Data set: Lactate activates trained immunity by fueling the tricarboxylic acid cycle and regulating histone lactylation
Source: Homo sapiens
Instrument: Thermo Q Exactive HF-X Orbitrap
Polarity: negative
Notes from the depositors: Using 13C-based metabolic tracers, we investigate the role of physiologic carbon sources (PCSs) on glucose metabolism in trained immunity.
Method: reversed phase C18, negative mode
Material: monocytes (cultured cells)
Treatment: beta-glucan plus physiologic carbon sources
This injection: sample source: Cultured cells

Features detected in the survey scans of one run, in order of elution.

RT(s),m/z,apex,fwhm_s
65,92.025,2.1e5,3
65,309.046,2.6e4,10
65,280.086,1.6e4,14
65,325.020,1.5e4,13
65,181.992,1.0e4,5
66,258.146,1.7e4,10
66,328.034,1.3e4,5
66,303.059,6.1e4,9
66,213.124,2.2e4,13
66,419.107,1.9e4,12
66,249.003,1.6e4,8
66,270.985,1.3e4,7
66,244.119,1.3e4,8
66,296.956,1.2e4,7
67,136.028,1.3e5,5
67,325.041,6.7e4,13
67,362.077,4.2e4,9
67,267.082,1.3e4,13
67,236.023,1.0e4,13
67,372.062,6.7e4,12
67,223.076,4.0e4,7
67,386.077,1.8e4,10
67,441.088,1.5e4,9
67,375.109,1.1e4,7
67,203.056,9.7e3,17
68,280.984,1.4e4,6
69,240.054,1.1e4,8
69,214.022,6.2e4,16
69,197.032,2.0e4,13
69,183.016,1.4e4,8
70,191.020,3.1e4,53
70,241.083,1.2e4,10
70,131.084,1.2e4,13
70,382.045,1.0e4,6
71,181.051,1.6e5,9
71,150.018,2.7e4,11
71,395.095,2.1e4,9
71,218.097,1.7e4,9
72,219.107,2.1e5,15
72,75.009,1.2e5,12
72,111.020,8.4e4,4
72,102.949,4.5e4,14
72,192.034,1.7e4,16
72,202.018,3.6e4,7
72,222.044,1.4e4,10
73,94.981,6.6e4,19
74,260.045,1.2e4,12
74,284.044,1.0e4,10
74,234.044,1.3e5,8
74,140.986,5.2e4,37
74,177.040,1.1e4,36
75,289.067,1.1e5,8
75,368.077,2.9e4,8
75,200.056,1.8e4,10
75,374.157,1.0e4,8
75,152.030,1.6e5,2
75,511.142,9.5e3,8
76,306.058,2.4e5,8
76,111.020,1.0e5,11
76,462.172,4.6e4,8
76,454.113,3.2e4,11
76,110.025,1.9e4,11
77,96.970,1.3e5,3
77,88.988,5.3e4,11
77,464.097,4.6e4,6
77,218.097,1.7e4,11
77,102.949,4.4e4,12
77,152.035,1.3e4,6
78,122.025,7.0e4,9
78,258.134,1.8e4,20
79,276.017,2.5e4,13
79,281.099,8.8e4,21
79,267.066,1.2e4,4
80,218.098,1.6e4,9
80,218.108,1.5e4,5
81,96.970,1.2e5,6
82,206.013,2.0e4,12
83,174.956,2.4e5,15
83,240.871,7.2e4,13
83,167.056,1.6e4,3
83,231.135,1.8e4,19
84,268.049,4.1e4,7
84,145.051,1.6e4,5
84,326.111,1.4e4,37
84,173.082,1.4e4,24
84,190.928,1.1e5,42
84,218.097,2.2e4,5
85,144.943,1.4e4,30
85,217.119,1.8e4,16
87,112.986,4.5e4,51
87,88.040,1.0e5,9
88,392.068,2.2e4,14
88,167.056,1.4e4,4
88,122.025,6.4e4,4
89,254.080,8.1e4,12
89,429.155,5.0e4,10
89,146.082,2.9e4,17
89,219.101,1.7e4,8
89,343.976,1.5e4,11
89,437.214,1.9e5,7
89,322.077,1.2e5,13
89,88.040,1.0e5,4
89,102.949,4.8e4,22
89,321.081,3.3e4,12
89,445.199,2.1e4,7
90,218.097,2.8e4,5
90,267.065,1.5e4,16
90,345.973,1.1e4,9
90,494.169,1.1e4,9
91,486.184,5.9e4,13
91,140.986,5.0e4,4
91,400.054,2.4e4,11
91,218.013,2.0e4,9
91,323.081,1.1e4,11
91,122.976,1.1e4,71
91,124.007,1.4e5,5
91,212.040,3.7e4,17
91,194.049,3.6e4,9
92,246.017,1.5e4,6
92,212.916,1.3e4,36
92,245.086,9.5e3,13
94,174.956,2.3e5,2
94,218.963,3.2e4,38
94,112.052,1.3e5,8
94,478.124,4.4e4,15
94,176.039,2.7e4,11
94,267.065,1.8e4,5
95,146.939,1.8e5,82
95,75.009,1.7e5,26
95,134.047,1.7e5,2
95,190.928,1.1e5,142
95,101.024,5.6e4,11
95,231.931,5.5e4,46
95,140.986,5.2e4,44
95,384.009,2.3e4,9
95,145.051,1.7e4,11
95,167.056,1.7e4,3
95,276.931,1.3e4,22
95,96.970,8.6e4,2
95,238.870,6.8e4,39
95,198.954,2.5e4,39
95,214.949,1.5e4,26
96,267.065,1.9e4,6
96,94.981,9.4e4,22
96,112.937,1.6e4,34
97,237.871,6.4e4,40
97,240.871,9.7e4,32
97,96.970,8.7e4,21
97,135.031,6.1e4,13
97,242.873,3.7e4,37
97,187.942,3.2e4,46
97,166.051,2.5e4,24
97,167.056,1.6e4,4
97,275.023,1.2e4,6
98,112.052,1.2e5,3
98,164.836,1.2e4,35
98,94.981,8.8e4,4
99,239.871,3.7e4,38
99,126.002,1.8e4,22
99,238.039,1.5e4,10
99,232.925,1.2e4,33
99,128.018,2.0e4,23
99,145.051,1.6e4,25
99,169.992,1.4e4,22
99,145.014,1.1e4,25
99,236.988,1.0e4,23
100,112.052,1.2e5,6
100,267.065,2.5e4,9
101,201.124,2.6e4,19
101,270.975,2.0e4,24
101,138.056,1.3e4,43
102,258.921,1.2e4,30
102,208.028,2.7e4,29
103,234.872,6.3e4,37
103,236.870,3.5e4,40
103,170.024,2.3e4,18
103,449.024,2.3e4,20
104,94.981,9.5e4,7
105,112.052,1.1e5,3
105,187.109,8.1e4,16
105,336.898,1.1e4,24
107,75.009,1.5e5,15
107,262.129,5.9e4,14
107,119.036,5.5e4,25
107,125.036,1.6e4,23
107,122.025,6.7e4,17
107,194.049,3.9e4,14
107,210.932,3.1e4,22
107,202.108,2.0e4,19
107,288.986,1.6e4,27
108,267.065,2.9e4,10
109,174.041,9.7e3,25
109,246.044,5.6e4,19
109,102.949,4.0e4,6
110,250.039,1.4e4,27
110,94.981,9.2e4,2
111,213.124,1.0e4,16
111,112.052,1.2e5,10
111,325.107,8.8e4,37
111,208.935,7.7e4,24
